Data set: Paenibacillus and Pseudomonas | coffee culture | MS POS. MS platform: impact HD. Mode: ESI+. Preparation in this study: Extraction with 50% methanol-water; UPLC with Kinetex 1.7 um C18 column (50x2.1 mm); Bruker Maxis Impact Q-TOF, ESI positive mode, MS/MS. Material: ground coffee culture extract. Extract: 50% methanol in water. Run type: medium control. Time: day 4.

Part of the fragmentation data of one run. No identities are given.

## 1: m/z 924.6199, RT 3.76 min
924.6196; 100 / 680.4352; 39 / 310.1958; 37 / 510.3253; 30 / 409.2716; 27 / 377.1695; 23 / 609.3962; 22 / 793.5230; 22 / 492.3132; 21 / 439.3198; 19 / 591.3838; 19 / 326.2296; 18 / 197.0987; 15 / 681.4376; 15

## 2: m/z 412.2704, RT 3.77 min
154.0879; 100 / 182.0869; 93 / 70.0123; 30 / 410.1516; 22 / 410.1809; 19 / 183.0902; 14 / 410.2547; 12 / 155.0917; 11 / 195.0607; 10 / 151.0393; 9 / 228.0840; 8 / 137.0218; 8 / 189.0697; 8 / 95.9974; 8

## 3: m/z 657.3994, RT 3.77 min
228.1463; 100 / 283.1468; 63 / 183.1189; 49 / 245.1053; 31 / 211.1179; 29 / 217.1068; 25 / 70.0125; 19 / 472.2846; 17 / 430.2251; 16 / 229.1480; 15 / 655.3116; 13 / 86.0480; 13 / 120.0407; 12 / 342.1671; 11

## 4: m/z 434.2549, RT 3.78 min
335.1806; 100 / 434.2541; 67 / 207.0849; 57 / 222.0854; 24 / 432.1694; 23 / 151.0877; 20 / 432.2096; 18 / 120.0393; 18 / 336.1862; 13 / 195.0583; 13 / 86.0482; 12 / 80.9833; 12 / 162.0571; 9 / 201.0744; 8

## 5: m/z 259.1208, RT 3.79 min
259.1234; 100 / 243.0905; 74 / 163.0906; 68 / 229.0715; 67 / 244.0977; 56 / 149.0711; 42 / 201.0730; 34 / 98.9298; 24 / 135.0546; 22 / 148.0634; 18 / 122.0423; 15 / 164.0935; 15 / 242.0916; 15 / 147.0561; 14

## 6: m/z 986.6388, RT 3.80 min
986.6390; 100 / 555.3743; 3 / 293.1677; 3 / 493.2983; 2 / 663.4083; 2 / 442.2804; 2 / 983.5186; 2 / 668.4552; 2 / 984.4976; 2 / 392.2476; 2 / 86.0482; 2 / 983.3728; 1 / 574.3562; 1 / 984.5895; 1

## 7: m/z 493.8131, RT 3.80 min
86.0482; 100 / 492.2010; 72 / 128.1032; 53 / 180.0717; 52 / 491.2110; 48 / 132.0629; 40 / 491.2518; 40 / 233.1051; 34 / 245.1639; 32 / 491.1768; 28 / 195.0573; 28 / 120.0389; 24 / 293.1682; 24 / 157.0989; 20

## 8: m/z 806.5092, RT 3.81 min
806.5079; 100 / 803.5160; 99 / 804.5237; 41 / 802.5126; 24 / 263.1553; 22 / 211.1149; 19 / 804.4065; 15 / 804.3284; 13 / 803.4086; 12 / 631.4294; 11 / 86.0490; 11 / 120.0387; 11 / 393.2427; 10 / 310.1987; 10

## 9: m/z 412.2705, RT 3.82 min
154.0878; 100 / 182.0874; 75 / 142.0854; 38 / 70.0126; 37 / 86.0479; 26 / 80.9840; 24 / 410.1852; 22 / 195.0585; 21 / 410.1490; 20 / 410.2538; 19 / 170.0841; 16 / 412.2714; 13 / 183.0876; 13 / 200.0426; 11

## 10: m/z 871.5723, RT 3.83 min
439.3206; 100 / 326.2287; 95 / 320.1449; 56 / 552.4100; 51 / 213.1339; 34 / 440.3227; 28 / 340.2452; 22 / 553.4120; 21 / 411.3228; 18 / 327.2319; 17 / 433.2354; 16 / 227.1501; 16 / 453.3365; 14 / 524.4143; 11

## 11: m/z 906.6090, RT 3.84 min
492.3129; 100 / 906.6085; 85 / 310.1953; 74 / 393.2390; 54 / 591.3842; 52 / 661.3943; 47 / 662.4182; 33 / 493.3167; 30 / 390.2273; 27 / 409.2689; 27 / 291.1520; 27 / 491.2793; 27 / 590.3525; 27 / 775.5104; 25

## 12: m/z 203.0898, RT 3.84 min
121.0352; 100 / 203.0888; 96 / 159.0581; 76 / 160.0654; 48 / 145.0391; 45 / 135.0521; 43 / 122.0418; 30 / 95.0023; 27 / 146.0475; 23 / 160.0412; 23 / 161.0724; 23 / 159.0353; 19 / 174.0589; 17 / 188.0679; 17

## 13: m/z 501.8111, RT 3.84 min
86.0480; 100 / 132.0629; 40 / 245.1637; 40 / 500.2258; 28 / 180.0710; 25 / 499.2066; 23 / 499.2453; 22 / 157.0998; 20 / 487.2900; 18 / 120.0391; 16 / 293.1681; 15 / 390.2258; 14 / 152.0716; 14 / 195.0610; 12

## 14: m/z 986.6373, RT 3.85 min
986.6391; 100 / 983.5113; 6 / 555.3753; 6 / 984.5110; 5 / 984.4653; 5 / 140.1049; 5 / 86.0483; 4 / 138.0910; 4 / 668.4701; 3 / 609.3563; 3 / 592.3804; 3 / 442.2807; 3 / 211.1172; 3 / 364.2452; 3

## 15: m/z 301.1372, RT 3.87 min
153.0666; 100 / 301.1381; 20 / 138.0405; 18 / 229.1446; 17 / 257.1411; 15 / 105.0262; 14 / 137.0330; 9 / 154.0699; 9 / 282.0947; 8 / 134.0232; 8 / 226.0598; 8 / 299.1201; 8 / 111.0506; 7 / 151.0495; 7

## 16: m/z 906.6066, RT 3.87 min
906.6081; 100 / 492.3137; 45 / 292.1847; 34 / 310.1965; 34 / 591.3865; 33 / 393.2379; 25 / 661.3941; 21 / 211.1171; 19 / 662.4288; 18 / 390.2261; 15 / 409.2729; 13 / 493.3182; 12 / 592.3884; 11 / 197.1003; 11

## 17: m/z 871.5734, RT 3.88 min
326.2287; 100 / 439.3201; 100 / 552.4114; 56 / 320.1453; 47 / 440.3202; 28 / 213.1345; 27 / 524.4127; 21 / 869.4458; 20 / 553.4108; 19 / 327.2336; 19 / 340.2477; 18 / 86.0479; 17 / 227.1494; 16 / 868.4546; 16

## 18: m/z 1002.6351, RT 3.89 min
1002.6348; 100 / 760.4652; 10 / 489.3018; 6 / 590.3546; 5 / 671.4155; 5 / 873.5516; 5 / 689.4243; 5 / 761.4714; 5 / 390.2288; 4 / 572.3418; 4 / 874.5580; 2 / 672.4175; 2 / 591.3630; 2 / 1000.6176; 2

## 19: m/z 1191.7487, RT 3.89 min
1191.7494; 100 / 680.4392; 53 / 793.5235; 41 / 609.3969; 28 / 310.1973; 25 / 906.6110; 25 / 492.3118; 21 / 510.3257; 21 / 681.4389; 19 / 794.5325; 17 / 409.2727; 17 / 591.3861; 16 / 583.3426; 15 / 610.3995; 14

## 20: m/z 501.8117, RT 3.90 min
392.2053; 100 / 86.0484; 88 / 500.2046; 60 / 499.2176; 53 / 239.1158; 49 / 168.0686; 48 / 500.2496; 47 / 157.0997; 44 / 132.0631; 39 / 279.1101; 33 / 245.1650; 28 / 120.0396; 28 / 80.9828; 28 / 180.0718; 28

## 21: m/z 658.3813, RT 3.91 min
229.1302; 100 / 283.1467; 49 / 183.1180; 18 / 217.1097; 17 / 656.3117; 16 / 70.0124; 15 / 245.1048; 13 / 230.1319; 13 / 86.0469; 12 / 228.1445; 12 / 656.3616; 12 / 281.1299; 11 / 211.1171; 10 / 473.2732; 10

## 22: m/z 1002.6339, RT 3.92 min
1002.6353; 100 / 760.4666; 5 / 489.3014; 3 / 590.3523; 2 / 689.4239; 2 / 390.2300; 2 / 293.1674; 2 / 761.4670; 2 / 671.4125; 2 / 873.5504; 1 / 572.3421; 1 / 180.0705; 1 / 758.4471; 1 / 493.3007; 1

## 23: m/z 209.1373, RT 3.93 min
139.0491; 100 / 111.0118; 69 / 153.0676; 42 / 124.0229; 29 / 209.1372; 22 / 151.0507; 21 / 111.0499; 14 / 140.0506; 12 / 110.0053; 11 / 138.0403; 10 / 83.0097; 10 / 154.0692; 9 / 112.0155; 8 / 123.0508; 7

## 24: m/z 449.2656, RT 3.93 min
449.2667; 100 / 195.0607; 25 / 447.2246; 21 / 447.1890; 19 / 221.1042; 15 / 241.0742; 12 / 446.2296; 12 / 163.0057; 11 / 404.1763; 10 / 204.0742; 10 / 430.1610; 10 / 259.0851; 9 / 120.0381; 9 / 146.0266; 9

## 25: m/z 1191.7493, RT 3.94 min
1191.7440; 100 / 680.4352; 39 / 793.5264; 38 / 510.3271; 30 / 906.6102; 29 / 310.1967; 23 / 681.4369; 21 / 794.5311; 20 / 609.3981; 20 / 907.6108; 19 / 591.3867; 17 / 492.3186; 17 / 583.3434; 17 / 581.3690; 17

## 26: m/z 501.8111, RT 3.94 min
86.0482; 100 / 120.0403; 60 / 499.2434; 58 / 500.2053; 54 / 245.1620; 44 / 195.0599; 44 / 499.1867; 43 / 277.1372; 39 / 132.0635; 31 / 168.0695; 26 / 180.0727; 25 / 80.9849; 23 / 157.1001; 22 / 392.2065; 21

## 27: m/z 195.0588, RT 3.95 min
138.0287; 100 / 195.0591; 33 / 110.0283; 23 / 123.0023; 11 / 139.0316; 6 / 83.0113; 6 / 108.9968; 3

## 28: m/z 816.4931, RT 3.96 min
136.0378; 100 / 501.2661; 100 / 572.3067; 91 / 338.1935; 51 / 473.2701; 34 / 573.3101; 30 / 502.2696; 29 / 685.3947; 16 / 86.0479; 14 / 245.1633; 13 / 235.0837; 12 / 348.1790; 11 / 185.0983; 11 / 474.2740; 9

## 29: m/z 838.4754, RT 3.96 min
838.4763; 100 / 725.3876; 11 / 726.3934; 4 / 136.0375; 2 / 501.2671; 2 / 835.4161; 1 / 679.3798; 1 / 572.3048; 1 / 612.2993; 1 / 421.2725; 1 / 836.4094; 1 / 727.3917; 1 / 86.0481; 1 / 573.3074; 1

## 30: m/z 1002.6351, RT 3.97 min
1002.6337; 100 / 760.4644; 7 / 489.3004; 4 / 671.4161; 4 / 873.5543; 4 / 590.3536; 4 / 390.2278; 4 / 689.4264; 3 / 572.3416; 3 / 999.4808; 2 / 761.4711; 2 / 490.3031; 2 / 501.2629; 2 / 591.3655; 2

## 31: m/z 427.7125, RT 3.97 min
371.1681; 100 / 427.7125; 90 / 86.0484; 67 / 348.1627; 58 / 371.6705; 37 / 426.1865; 36 / 348.6644; 30 / 425.1906; 20 / 411.1790; 19 / 372.1689; 18 / 370.6734; 17 / 380.1719; 17 / 267.0919; 17 / 425.2415; 14

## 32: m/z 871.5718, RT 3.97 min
439.3199; 100 / 326.2275; 95 / 552.4098; 76 / 320.1440; 70 / 520.3095; 41 / 421.2343; 40 / 213.1350; 39 / 338.1925; 33 / 609.3617; 31 / 440.3253; 28 / 439.2499; 25 / 211.1173; 24 / 86.0481; 22 / 227.1505; 22

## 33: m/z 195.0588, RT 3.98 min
138.0286; 100 / 195.0592; 32 / 110.0279; 22 / 123.0022; 12 / 139.0311; 6 / 83.0114; 6 / 108.9961; 3

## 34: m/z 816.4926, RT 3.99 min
136.0378; 100 / 501.2661; 84 / 572.3065; 74 / 338.1930; 48 / 473.2701; 31 / 502.2693; 25 / 573.3101; 23 / 86.0480; 16 / 245.1636; 12 / 685.3937; 12 / 235.0842; 11 / 185.0989; 10 / 137.0411; 9 / 348.1794; 9

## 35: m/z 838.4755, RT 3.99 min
838.4756; 100 / 725.3884; 10 / 726.3961; 4 / 835.4249; 3 / 836.4149; 3 / 835.5081; 2 / 86.0482; 2 / 136.0387; 2 / 835.3665; 2 / 835.5642; 1 / 679.3780; 1 / 501.2663; 1 / 836.5273; 1 / 836.3178; 1

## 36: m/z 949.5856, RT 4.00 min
949.5856; 100 / 947.5752; 9 / 630.4223; 6 / 263.1526; 5 / 291.1506; 4 / 947.4985; 3 / 320.1458; 3 / 631.4329; 2 / 114.0845; 2 / 946.5051; 2 / 946.4151; 2 / 338.1940; 2 / 602.4255; 2 / 309.1999; 2

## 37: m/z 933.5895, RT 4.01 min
933.5892; 100 / 247.1579; 9 / 930.5654; 8 / 931.5811; 7 / 275.1560; 7 / 931.4802; 6 / 930.4675; 6 / 619.4122; 6 / 86.0485; 5 / 931.4078; 5 / 930.4060; 4 / 930.3535; 4 / 520.3427; 4 / 211.1175; 3

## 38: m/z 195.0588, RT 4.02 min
138.0286; 100 / 195.0590; 29 / 110.0282; 22 / 123.0023; 12 / 139.0317; 7 / 83.0115; 6 / 108.9968; 3

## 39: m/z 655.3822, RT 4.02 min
281.1306; 100 / 228.1460; 78 / 183.1187; 71 / 211.1172; 28 / 428.2103; 24 / 70.0124; 18 / 282.1337; 13 / 229.1505; 10 / 525.2693; 8 / 184.1231; 7 / 652.3750; 6 / 429.2126; 5 / 156.0676; 5 / 131.0795; 5

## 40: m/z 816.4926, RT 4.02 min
136.0377; 100 / 501.2673; 93 / 572.3073; 81 / 338.1924; 47 / 473.2704; 32 / 502.2682; 25 / 573.3105; 25 / 86.0478; 19 / 685.3964; 14 / 235.0846; 13 / 245.1638; 13 / 348.1796; 12 / 185.0983; 11 / 474.2720; 9

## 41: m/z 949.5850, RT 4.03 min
949.5862; 100 / 263.1542; 6 / 630.4235; 5 / 521.2914; 5 / 947.5706; 3 / 291.1531; 3 / 631.4261; 3 / 320.1447; 3 / 86.0486; 2 / 602.4313; 2 / 309.2016; 2 / 802.5193; 2 / 947.4892; 2 / 517.3414; 1

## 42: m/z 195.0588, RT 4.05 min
138.0287; 100 / 195.0591; 33 / 110.0282; 24 / 123.0024; 13 / 139.0316; 7 / 83.0113; 4 / 108.9958; 3

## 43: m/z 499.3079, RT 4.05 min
86.0480; 100 / 195.0592; 27 / 245.1621; 24 / 156.0678; 24 / 255.1096; 21 / 142.1229; 16 / 497.2099; 15 / 157.0983; 14 / 132.0637; 14 / 120.0391; 11 / 80.9840; 10 / 190.0577; 9 / 152.0707; 9 / 496.1882; 9

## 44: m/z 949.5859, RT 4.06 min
949.5854; 100 / 521.2922; 7 / 630.4255; 7 / 263.1536; 6 / 947.5632; 4 / 619.3804; 4 / 320.1438; 4 / 338.1943; 4 / 86.0480; 3 / 291.1529; 3 / 437.2665; 3 / 946.5069; 2 / 631.4259; 2 / 517.3413; 2

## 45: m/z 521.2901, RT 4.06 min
521.2918; 100 / 408.2012; 78 / 295.1085; 44 / 409.2035; 18 / 195.0579; 11 / 362.1936; 8 / 86.0481; 7 / 519.3184; 7 / 296.1112; 6 / 519.2144; 6 / 208.0701; 5 / 338.1926; 5 / 184.1378; 4 / 207.0836; 4

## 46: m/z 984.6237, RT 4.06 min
984.6232; 100 / 572.3439; 13 / 671.4137; 8 / 570.3266; 7 / 489.3049; 6 / 573.3477; 5 / 390.2286; 5 / 742.4564; 5 / 855.5388; 3 / 393.2426; 3 / 669.3960; 3 / 672.4238; 3 / 437.2661; 2 / 152.0716; 2

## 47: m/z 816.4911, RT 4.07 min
136.0369; 100 / 501.2662; 66 / 572.3074; 63 / 338.1930; 59 / 473.2723; 38 / 86.0485; 35 / 573.3137; 24 / 502.2727; 23 / 159.0578; 18 / 120.0403; 18 / 814.4277; 15 / 185.0984; 14 / 813.4833; 14 / 813.3650; 13

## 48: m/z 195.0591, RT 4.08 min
138.0287; 100 / 195.0590; 32 / 110.0285; 22 / 123.0025; 10 / 139.0318; 5 / 83.0115; 5 / 108.9962; 3

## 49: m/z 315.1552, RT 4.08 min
167.0855; 100 / 138.0415; 26 / 271.1590; 11 / 168.0881; 10 / 315.1557; 8 / 105.0259; 8 / 137.0314; 8 / 151.0521; 7 / 103.0100; 7 / 152.0593; 5 / 166.0779; 4 / 149.0247; 4 / 139.0442; 3 / 145.0649; 3

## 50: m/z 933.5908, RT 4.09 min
933.5924; 100 / 247.1587; 8 / 930.5530; 6 / 275.1574; 5 / 86.0484; 4 / 931.5187; 4 / 320.1432; 3 / 930.4479; 3 / 309.2030; 3 / 422.2949; 3 / 120.0396; 3 / 211.1194; 2 / 931.4346; 2 / 229.1313; 2

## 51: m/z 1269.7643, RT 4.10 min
1269.7629; 100 / 760.4631; 11 / 873.5547; 10 / 671.4133; 7 / 689.4237; 7 / 761.4626; 5 / 590.3544; 5 / 489.3079; 4 / 708.4354; 4 / 591.3563; 4 / 572.3421; 4 / 986.6452; 3 / 690.4244; 3 / 1266.7211; 3

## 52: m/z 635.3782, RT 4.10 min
282.1617; 100 / 86.0488; 87 / 399.2105; 56 / 633.2655; 37 / 632.2861; 37 / 632.3638; 36 / 195.0599; 35 / 632.3259; 35 / 512.3062; 28 / 633.3483; 26 / 572.3414; 22 / 128.1044; 21 / 379.7171; 20 / 80.9832; 20

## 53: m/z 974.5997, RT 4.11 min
974.6003; 100 / 620.3857; 2 / 861.5132; 2 / 972.5562; 2 / 709.4371; 2 / 338.1918; 2 / 710.4415; 2 / 538.3231; 2 / 971.5760; 1 / 437.2671; 1 / 339.2001; 1 / 521.3154; 1 / 438.2745; 1 / 539.3229; 1

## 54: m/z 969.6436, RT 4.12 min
619.3834; 100 / 708.4328; 99 / 437.2663; 74 / 520.3096; 53 / 338.1927; 51 / 620.3865; 40 / 538.3209; 39 / 821.5214; 33 / 637.3914; 32 / 709.4344; 24 / 521.3074; 21 / 438.2699; 21 / 225.0981; 18 / 310.1958; 17

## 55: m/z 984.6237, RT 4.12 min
984.6264; 100 / 572.3424; 12 / 671.4137; 11 / 267.1875; 7 / 442.2515; 6 / 86.0479; 5 / 982.5147; 5 / 390.2284; 5 / 555.3383; 4 / 310.1981; 4 / 570.3314; 4 / 612.3062; 4 / 393.2400; 4 / 981.4689; 4

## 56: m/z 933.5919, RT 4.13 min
933.5879; 100 / 930.4927; 14 / 930.5550; 13 / 931.4968; 9 / 931.5191; 9 / 229.1301; 9 / 931.5820; 8 / 86.0483; 8 / 247.1577; 6 / 606.3322; 6 / 320.1476; 6 / 136.0377; 5 / 80.9847; 4 / 227.0784; 4

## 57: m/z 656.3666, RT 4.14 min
229.1305; 100 / 281.1310; 45 / 70.0125; 14 / 230.1341; 13 / 282.1346; 7 / 183.1186; 5 / 428.2097; 5 / 253.1338; 3 / 217.1080; 2

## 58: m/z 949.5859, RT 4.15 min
949.5857; 100 / 519.3508; 8 / 708.4340; 7 / 619.3830; 7 / 630.4232; 6 / 338.1924; 5 / 520.3104; 5 / 406.2598; 5 / 263.1558; 5 / 437.2671; 4 / 632.4374; 3 / 293.1652; 3 / 225.0990; 3 / 538.3160; 3

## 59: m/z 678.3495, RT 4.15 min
678.3505; 100 / 565.2604; 30 / 566.2638; 9 / 495.2535; 7 / 382.1623; 4 / 229.1301; 3 / 86.0483; 3 / 496.2522; 3 / 422.1987; 3 / 468.2060; 2 / 675.3525; 2 / 183.1195; 2 / 188.0393; 2 / 120.0404; 2

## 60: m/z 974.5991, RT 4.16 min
974.6001; 100 / 467.3145; 3 / 527.2791; 3 / 354.2232; 3 / 972.5250; 3 / 861.5214; 3 / 971.5752; 3 / 678.3497; 3 / 972.4471; 2 / 971.5206; 2 / 86.0485; 2 / 229.1315; 2 / 377.1732; 2 / 619.3759; 2
